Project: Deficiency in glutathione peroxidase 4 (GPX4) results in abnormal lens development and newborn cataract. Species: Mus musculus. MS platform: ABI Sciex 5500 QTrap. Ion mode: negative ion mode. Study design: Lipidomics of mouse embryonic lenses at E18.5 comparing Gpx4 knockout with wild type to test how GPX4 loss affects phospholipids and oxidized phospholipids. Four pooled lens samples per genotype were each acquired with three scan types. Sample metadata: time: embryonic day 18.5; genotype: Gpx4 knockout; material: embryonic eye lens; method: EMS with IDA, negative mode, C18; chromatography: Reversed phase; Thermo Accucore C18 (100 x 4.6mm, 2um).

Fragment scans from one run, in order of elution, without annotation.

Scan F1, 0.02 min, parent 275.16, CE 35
strong (>30%): 170.28 234.23 254.40
medium (5-30%): 116.42 120.29 140.15 142.34 158.19 162.36 180.14 186.29 190.39 206.21 208.32 210.47 214.23 228.59 230.18 230.58 232.32 256.21 275.40

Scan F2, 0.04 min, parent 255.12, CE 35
strong (>30%): 142.46 152.26 158.39 170.35 190.45 194.30 214.31 234.19
medium (5-30%): 138.17 148.43 150.36 157.23 162.25 166.43 167.06 170.98 180.48 186.30 206.30 226.18 255.26
weak (<5%): 191.12

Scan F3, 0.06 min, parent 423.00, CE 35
strong (>30%): 298.28 318.39 362.47 382.38 402.45
medium (5-30%): 171.39 171.96 213.55 230.47 232.58 278.39 299.33 300.34 302.34 314.29 322.37 332.36 338.39 342.36 354.36 378.70 404.50

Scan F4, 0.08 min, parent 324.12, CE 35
strong (>30%): 147.11 150.38 195.43 199.25 213.00 217.12 219.45 221.09 283.09 303.55
medium (5-30%): 128.29 192.36 193.68 215.28 259.30 260.07 277.53 279.03 283.44 302.94 304.68 305.40

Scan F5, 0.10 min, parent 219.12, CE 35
strong (>30%): 172.41
medium (5-30%): 154.21 156.42 171.54 173.24
weak (<5%): 198.32

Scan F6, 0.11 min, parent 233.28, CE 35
strong (>30%): 214.30
medium (5-30%): 134.44 186.48 192.33 215.41 233.46
weak (<5%): 136.08 172.33 196.57 204.37

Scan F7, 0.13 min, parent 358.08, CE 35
strong (>30%): 267.31 275.49 293.42 297.17 311.89 317.37 337.37 339.59 358.41
medium (5-30%): 183.72 184.25 205.54 209.13 217.56 257.70 273.39 274.44 276.72 292.99 310.88 313.64 321.51

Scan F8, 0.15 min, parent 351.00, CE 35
strong (>30%): 226.36 310.46 330.49
medium (5-30%): 112.24 134.26 135.19 136.99 170.50 174.42 178.76 198.36 220.21 228.56 244.28 246.39 248.51 262.57 266.39 270.25 286.32 302.37 332.24

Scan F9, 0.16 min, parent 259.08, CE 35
strong (>30%): 154.38 155.44 174.43 190.32 194.53 218.33 238.50
medium (5-30%): 123.00 128.26 144.00 152.16 153.99 156.60 192.48 196.80 198.35 200.49 210.26 211.82 212.39 230.39 240.42

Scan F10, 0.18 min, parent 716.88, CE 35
strong (>30%): 364.47 392.43 416.53 512.51 552.60 592.69 716.60
medium (5-30%): 348.46 362.39 382.50 419.62 438.35 452.28 460.48 468.00 472.59 480.58 484.58 498.49 616.62 652.66 698.57

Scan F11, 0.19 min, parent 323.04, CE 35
strong (>30%): 192.34 198.36 282.35 302.39
medium (5-30%): 170.84 188.52 210.42 212.18 218.25 218.85 238.30 240.36 242.33 258.23 262.88 274.43 278.30 304.29
weak (<5%): 162.44 178.20 230.49 234.15

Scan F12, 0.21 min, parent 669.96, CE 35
strong (>30%): 306.58 322.37 326.40 330.40 332.32 337.21 342.48 413.61 425.52 427.20 447.48 485.45 505.39 549.60 609.63 669.64
medium (5-30%): 328.11 344.01 435.39 467.48 513.45 548.79

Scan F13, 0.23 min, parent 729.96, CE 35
strong (>30%): 299.12 302.57 325.47 359.40 365.52 373.27 391.23 392.37 455.45 459.53 484.56 485.30 493.38 525.52 541.54 545.55 583.62 585.79 589.62 605.70 711.84 729.70

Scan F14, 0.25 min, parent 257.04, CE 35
strong (>30%): 154.26 192.42 196.29 210.36 216.35 236.37
medium (5-30%): 124.14 128.17 150.90 152.54 168.10 172.42 182.31 194.58 197.50 208.50 212.59 217.04 228.44 238.44
weak (<5%): 125.10 157.20

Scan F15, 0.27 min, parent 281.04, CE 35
strong (>30%): 216.34 240.37 260.52
medium (5-30%): 120.25 132.28 142.43 148.22 152.28 156.24 164.14 168.19 176.48 192.32 194.39 196.66 200.29 214.20 220.48 232.46 234.21 236.19 281.29

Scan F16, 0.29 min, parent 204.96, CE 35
strong (>30%): 116.17 120.38 136.53 140.29 158.41 160.32 164.27
medium (5-30%): 176.68 184.28 184.77
weak (<5%): 190.11

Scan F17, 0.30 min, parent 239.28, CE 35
strong (>30%): 154.31 190.38 194.52 198.33 210.53 218.52
medium (5-30%): 108.34 130.38 132.24 134.14 142.61 149.04 156.31 167.28 170.42 170.79 174.41 175.05 192.20 199.23 222.25 239.49

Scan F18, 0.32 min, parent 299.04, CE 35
strong (>30%): 194.22 196.31 214.30 234.37 238.28 240.33 278.40
medium (5-30%): 146.26 150.39 162.90 174.17 210.41 230.52 232.39 258.52 270.36 280.29 299.25
weak (<5%): 197.08

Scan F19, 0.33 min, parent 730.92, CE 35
strong (>30%): 324.16 342.36 416.44 443.46 486.51 526.56 530.59 562.27 566.55 590.76 610.56 648.80 650.67 690.71 694.34 730.56
medium (5-30%): 326.02 331.32 362.33 433.28 440.42 546.44

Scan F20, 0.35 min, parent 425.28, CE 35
strong (>30%): 300.45 340.46 364.47 384.44 404.42 406.57
medium (5-30%): 190.53 194.35 216.32 234.54 280.28 304.52 306.33 314.38 316.34 318.32 324.42 336.42 344.42 352.33 356.57 380.47

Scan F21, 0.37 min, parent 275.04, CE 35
strong (>30%): 146.25 170.37 180.21 190.45 206.97 232.24 234.36 254.40
medium (5-30%): 116.27 120.42 128.12 130.23 142.22 171.03 186.45 194.34 202.30 210.28 215.02 216.60 246.66 255.14

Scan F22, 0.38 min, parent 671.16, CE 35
strong (>30%): 326.31 336.48 340.32 346.44 350.49 366.29 372.74 376.98 378.60 392.48 398.26 402.39 406.48 410.42 446.42 464.51 466.55 486.33 530.73 546.12 630.58 650.77

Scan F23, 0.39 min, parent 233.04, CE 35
strong (>30%): 214.30
medium (5-30%): 134.17 144.37 186.68 188.32 212.35 215.25

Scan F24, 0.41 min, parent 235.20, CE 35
strong (>30%): 130.35 150.35 171.58 214.38 216.39
medium (5-30%): 128.30 134.28 146.29 152.28 162.33 166.52 170.33 174.15 190.26 194.28 198.17 214.85 217.37

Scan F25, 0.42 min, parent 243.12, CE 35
strong (>30%): 116.38 128.25 182.35 194.36 202.50 222.37
medium (5-30%): 130.26 138.30 146.04 148.54 152.37 154.32 158.38 166.21 174.09 178.50 181.63 198.30 199.25

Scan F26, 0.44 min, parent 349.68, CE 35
strong (>30%): 112.20 132.36 134.10 176.30 309.38 329.45 349.50
medium (5-30%): 118.28 130.37 171.28 193.32 195.24 200.54 216.96 245.61 249.48 269.52 284.86 289.28 306.24 331.52
weak (<5%): 175.13

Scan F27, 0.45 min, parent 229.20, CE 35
strong (>30%): 138.36 142.54 160.21 160.85 166.68 180.44 182.39 182.88 188.30 208.37 210.38
medium (5-30%): 122.50 140.54 156.16 164.51 190.28 208.99 210.72 229.36

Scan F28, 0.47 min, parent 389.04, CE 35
strong (>30%): 214.58 298.57 304.48 308.41 328.42 348.34 368.45 370.35
medium (5-30%): 112.31 138.05 192.44 220.48 240.40 244.12 252.55 264.36 272.37 284.61 292.26 324.57 340.61 352.31

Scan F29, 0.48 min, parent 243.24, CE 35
strong (>30%): 174.24 180.42 202.28 222.20 243.25
medium (5-30%): 128.49 130.30 138.24 152.02 156.43 158.16 159.06 178.29 181.54 182.43 197.30 198.16 200.35 224.49
weak (<5%): 184.23

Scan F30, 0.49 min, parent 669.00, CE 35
strong (>30%): 376.37 388.44 484.35 608.36 668.74
medium (5-30%): 308.72 314.44 316.38 360.31 368.52 392.59 394.54 430.44 438.31 446.24 456.38 460.52 464.36 482.46 524.47 568.52 648.47

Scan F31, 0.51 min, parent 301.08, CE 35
strong (>30%): 196.46 216.41 236.17 240.39 254.15 260.43 280.36
medium (5-30%): 126.30 132.34 146.29 156.88 194.19 198.42 214.55 218.26 220.12 227.91 232.44 252.54 254.69 256.33 272.31

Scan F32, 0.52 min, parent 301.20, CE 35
strong (>30%): 232.38 240.42 260.34 280.41
medium (5-30%): 112.04 126.11 152.28 178.40 196.30 198.42 202.20 214.59 216.38 236.42 245.26 252.35 254.19 254.56 258.49 282.52
weak (<5%): 170.14 180.18

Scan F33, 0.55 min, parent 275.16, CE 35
strong (>30%): 142.34 146.42 170.37 214.43 230.52 232.35 234.53 254.40
medium (5-30%): 107.95 120.34 140.27 190.47 206.42 210.24 226.30 228.27 256.42 259.15 275.37
weak (<5%): 184.23 204.98 236.30

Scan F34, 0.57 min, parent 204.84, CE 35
strong (>30%): 120.19 140.29 144.67 164.37 164.88 184.41
medium (5-30%): 116.49 118.56 156.48 158.23 160.60 186.45 189.31
weak (<5%): 159.99

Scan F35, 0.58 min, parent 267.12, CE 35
strong (>30%): 110.16 118.31 162.39 182.37 202.41 226.17 238.45 246.24
medium (5-30%): 124.10 163.25 164.52 174.40 180.38 184.38 188.32 198.07 206.41 218.52 222.63 223.03 228.26 267.14

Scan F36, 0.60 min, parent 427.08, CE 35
strong (>30%): 236.19 302.36 318.46 322.41 340.21 342.49 346.56 358.34 366.39 386.29 406.53
medium (5-30%): 200.02 222.33 254.41 262.24 282.06 306.41 316.57 320.46 326.40 336.59 362.76

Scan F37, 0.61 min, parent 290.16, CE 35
strong (>30%): 233.36
medium (5-30%): 116.33 205.60 215.19 229.19 235.93 245.51 249.46 269.49 270.54
weak (<5%): 135.33 149.07 153.42 164.43 209.28 234.42 235.27 243.66 261.48

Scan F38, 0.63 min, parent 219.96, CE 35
strong (>30%): 155.40 173.36
medium (5-30%): 171.40 172.46
weak (<5%): 128.28 154.33 157.15 174.38 179.05 199.27

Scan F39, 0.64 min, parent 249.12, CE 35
strong (>30%): 116.19 208.35 220.23 228.24
medium (5-30%): 108.22 178.15 180.24

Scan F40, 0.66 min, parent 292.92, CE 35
strong (>30%): 274.26
medium (5-30%): 180.22 192.37 232.15 248.52 272.33
weak (<5%): 160.52 184.80 204.00 205.62 208.43 220.50 235.61 244.62

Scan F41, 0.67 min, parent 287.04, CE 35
strong (>30%): 132.33 232.27
medium (5-30%): 112.17 116.36 154.40 182.21 214.35 222.48 226.34 238.20 240.58 246.15 266.31
weak (<5%): 108.27 162.60 184.40 206.18 216.15 220.38 233.51 258.42

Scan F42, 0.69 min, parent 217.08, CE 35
strong (>30%): 112.15 132.42 148.30 152.27 156.33 168.26 170.45 176.29 188.53 196.48
medium (5-30%): 110.47 116.00 128.34 133.19 149.03 153.36 166.46 172.85 177.09 180.44 201.24
weak (<5%): 113.99

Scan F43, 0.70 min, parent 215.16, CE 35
strong (>30%): 155.43 156.34 157.14 194.43
medium (5-30%): 128.35 134.04 152.27 154.45

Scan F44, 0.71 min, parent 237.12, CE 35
strong (>30%): 152.31 196.34 216.37 237.44
medium (5-30%): 104.26 132.24 134.19 172.17 176.49 178.44 192.39 200.46 208.25
weak (<5%): 136.12 152.98 166.56 172.70

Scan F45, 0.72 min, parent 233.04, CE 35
strong (>30%): 214.24
medium (5-30%): 134.16 186.36 212.33 215.10
weak (<5%): 116.09 132.05 165.99 188.22 204.01

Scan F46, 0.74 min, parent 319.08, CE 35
strong (>30%): 194.27 214.44 232.45 258.27 298.31
medium (5-30%): 144.27 160.32 166.40 170.50 174.58 182.62 184.24 186.34 190.36 202.29 211.99 228.96 238.05 246.81 250.45 276.19 278.41

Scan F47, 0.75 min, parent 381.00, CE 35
strong (>30%): 171.58 256.35 276.41 300.24 320.46 340.34 360.35
medium (5-30%): 188.67 204.22 206.81 214.46 216.43 220.68 224.75 230.74 236.14 254.20 296.35 312.57 316.39 318.24 334.64

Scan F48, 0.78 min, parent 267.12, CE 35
strong (>30%): 206.37 226.40 246.46
medium (5-30%): 116.11 142.38 158.24 162.35 170.38 178.29 182.09 182.76 198.28 198.87 202.46 207.36 208.24 216.17 218.67 222.69 248.42

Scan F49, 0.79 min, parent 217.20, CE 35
strong (>30%): 128.38 132.47 152.32 156.47 176.43 188.37 196.45 217.24
medium (5-30%): 108.33 110.07 126.34 134.38 136.25 140.72 148.45 157.23 165.90 170.16 172.15 197.21
weak (<5%): 146.00 153.20

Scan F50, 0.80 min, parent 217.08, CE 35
strong (>30%): 128.04 148.23 152.29 156.19 176.54 188.29 189.66 196.23
medium (5-30%): 126.29 132.38 144.18 146.37 154.54 170.43 172.08 198.24

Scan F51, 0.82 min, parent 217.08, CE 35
strong (>30%): 112.35 152.40 172.24 176.42 196.43 198.82
medium (5-30%): 108.46 130.08 132.15 146.18 148.32 150.15 156.34 156.94 166.40 188.56 189.26 197.25
weak (<5%): 155.16

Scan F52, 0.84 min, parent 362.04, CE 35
strong (>30%): 144.29 188.36 301.36 321.35 341.44
medium (5-30%): 110.53 124.28 168.37 181.64 187.68 210.53 217.59 233.24 261.46 265.51 277.32 297.21 313.81 315.59 323.58 343.63 362.33

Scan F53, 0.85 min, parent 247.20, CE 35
strong (>30%): 200.45 206.40 226.33
medium (5-30%): 118.30 122.06 140.19 156.56 158.35 162.12 176.97 178.34 180.70 182.28 186.41 198.86
weak (<5%): 141.35 142.30 187.20 198.40 227.03 228.58

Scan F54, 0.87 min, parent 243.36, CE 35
strong (>30%): 130.21 136.41 181.56 198.39 202.38 222.31 243.47
medium (5-30%): 108.14 128.16 134.09 154.18 159.12 166.31 174.42 178.92 180.40 182.28 194.40 195.60 197.53 204.00 224.36

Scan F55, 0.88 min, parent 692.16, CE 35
strong (>30%): 360.35 368.40 369.31 385.52 394.31 414.57 427.42 504.63 505.56 507.60 591.52 617.63 623.64 671.52
medium (5-30%): 292.45 448.78 457.41 487.44 522.71 543.48 637.74 673.55

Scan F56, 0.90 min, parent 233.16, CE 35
strong (>30%): 214.27
medium (5-30%): 186.36 192.24 204.45 215.36
weak (<5%): 128.52 132.05 212.09

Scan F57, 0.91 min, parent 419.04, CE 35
strong (>30%): 199.47 294.36 310.48 314.46 318.42 330.38 334.37 336.48 338.34 358.37 378.46 398.46
medium (5-30%): 171.49 171.93 198.21 269.92 274.41 316.41 354.27 370.42 390.47 400.43

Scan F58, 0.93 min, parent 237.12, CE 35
strong (>30%): 132.24 142.33 152.34 196.25 216.45
medium (5-30%): 104.35 128.37 134.42 135.95 136.43 146.49 148.42 154.97 160.92 162.36 172.13 176.20 190.75 192.24 200.54 208.48 218.42

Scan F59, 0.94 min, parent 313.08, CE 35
strong (>30%): 138.30 168.48 188.27 216.44 228.76 246.40 272.52 291.98 292.45 294.13
medium (5-30%): 132.31 152.02 164.03 178.39 180.36 206.19 224.41 230.52 232.28 256.38 264.45 276.24

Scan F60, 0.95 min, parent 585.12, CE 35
strong (>30%): 302.45 308.37 336.37 356.57 372.49 378.38 400.41 424.32 436.45 440.41 464.44 484.59 504.36 524.66 544.46 564.57 566.59
medium (5-30%): 371.20 398.21 402.63 408.38 416.47
